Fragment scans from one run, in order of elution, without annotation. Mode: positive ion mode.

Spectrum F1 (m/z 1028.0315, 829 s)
515.0072 100
433.0053 50
268.9998 48
597.0110 44
679.0162 34
761.0181 33
721.0021 31
967.0065 27
803.0046 24
639.0018 23

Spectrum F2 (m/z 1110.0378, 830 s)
803.0045 100
515.0076 94
720.9987 90
638.9992 72
433.0054 65
556.9971 62
268.9959 61
885.0111 59
597.0112 59
679.0107 58

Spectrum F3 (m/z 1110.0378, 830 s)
515.0091 100
843.0215 58
803.0076 51
433.0041 48
967.0102 42
679.0140 40
556.9955 39
761.0211 39
1049.0145 36
1007.0283 27

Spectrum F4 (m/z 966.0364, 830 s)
515.0075 100
268.9992 52
433.0063 49
556.9971 36
392.9887 30
639.0017 23
679.0151 22
597.0110 19
843.0196 14
761.0147 13

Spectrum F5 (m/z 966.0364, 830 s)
515.0093 100
843.0212 82
721.0043 75
679.0153 71
803.0024 55
639.0006 54
761.0153 51
433.0041 39
474.9934 32
597.0121 30

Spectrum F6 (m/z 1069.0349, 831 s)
515.0077 100
433.0034 85
638.9984 53
268.9983 50
186.9962 39
803.0029 34
351.0020 33
679.0099 32
392.9906 30
720.9993 29

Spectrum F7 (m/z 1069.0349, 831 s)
843.0250 100
515.0062 98
721.0059 66
268.9999 58
679.0112 53
433.0004 45
885.0045 39
638.9971 33
1009.0172 29
1045.0276 25

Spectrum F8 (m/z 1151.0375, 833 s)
515.0044 100
721.0001 87
433.0001 44
679.0137 38
843.0120 35
885.0056 31
925.0273 27
268.9952 25
926.0129 25
802.9963 20

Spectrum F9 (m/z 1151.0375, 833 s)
515.0046 100
761.0054 87
1131.0071 68
843.0163 64
967.0118 62
925.0184 55
720.9958 55
1081.8285 51
597.0034 40
556.9951 37

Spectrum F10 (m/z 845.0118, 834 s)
434.9785 100
268.9969 70
598.9840 63
352.9740 39
228.9849 37
516.9832 31
433.0056 26
680.9879 26
392.9888 26
186.9950 23

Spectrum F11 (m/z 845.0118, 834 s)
680.9869 100
762.9874 45
598.9849 41
516.9903 24
434.9755 22
268.9966 20
515.0081 20
433.0040 12
516.0114 12
638.9952 11

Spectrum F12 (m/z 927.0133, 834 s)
680.9844 100
598.9840 98
434.9774 86
516.9836 82
268.9986 53
515.0048 42
433.0026 36
352.9772 24
392.9887 22
762.9891 20

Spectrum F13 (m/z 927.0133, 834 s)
762.9899 100
680.9865 97
844.9920 71
598.9882 52
515.0056 30
516.9805 30
433.0032 26
434.9765 21
268.9995 18
474.9908 15

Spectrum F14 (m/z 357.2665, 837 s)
283.0959 100

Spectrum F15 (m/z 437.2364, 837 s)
437.2324 100
169.0827 14
396.1927 13
273.1757 11
228.9828 11
190.9416 8
319.2248 5

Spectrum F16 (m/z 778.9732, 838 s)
228.9819 100
450.9456 62
186.9950 51
392.9878 27
474.9911 26
532.9722 16
640.9609 13
394.9964 12
88.1097 11
600.9483 11

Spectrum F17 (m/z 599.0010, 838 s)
228.9830 100
188.9691 74
104.9918 61
271.0024 48
268.9958 43
186.9925 40
352.9766 31
353.9777 22
354.9484 22
270.9710 19

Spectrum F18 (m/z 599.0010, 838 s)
268.9988 100
228.9825 72
434.9744 68
271.0017 63
352.9720 53
392.9923 49
64.9774 45
435.0092 39
516.9937 28
104.9915 28

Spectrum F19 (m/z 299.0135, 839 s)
74.0976 100
135.0002 77
75.0996 21
281.0526 10

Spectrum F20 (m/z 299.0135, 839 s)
135.0030 100
255.1332 16
136.0060 7

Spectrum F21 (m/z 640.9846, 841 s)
228.9837 100
230.9546 64
186.9948 48
64.9767 47
394.9636 40
230.9884 22
188.9993 20
268.9941 18
312.9592 17
417.1908 16

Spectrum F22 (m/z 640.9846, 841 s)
392.9913 100
394.9629 84
558.9682 78
228.9818 59
476.9920 53
269.0346 47
230.9546 44
268.9989 37
64.9744 36
394.9907 34

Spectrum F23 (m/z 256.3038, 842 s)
256.3025 100
60.0825 22
90.9781 9
193.1196 9

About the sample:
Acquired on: 6560 Q-TOF LC/MS
Study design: Untargeted LC-HRMS lipidomics platform applied to zebrafish liver tissue.
Run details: run type: pooled QC
Project: Lipidomics of zebrafish liver tissues
Keywords: lipidomics
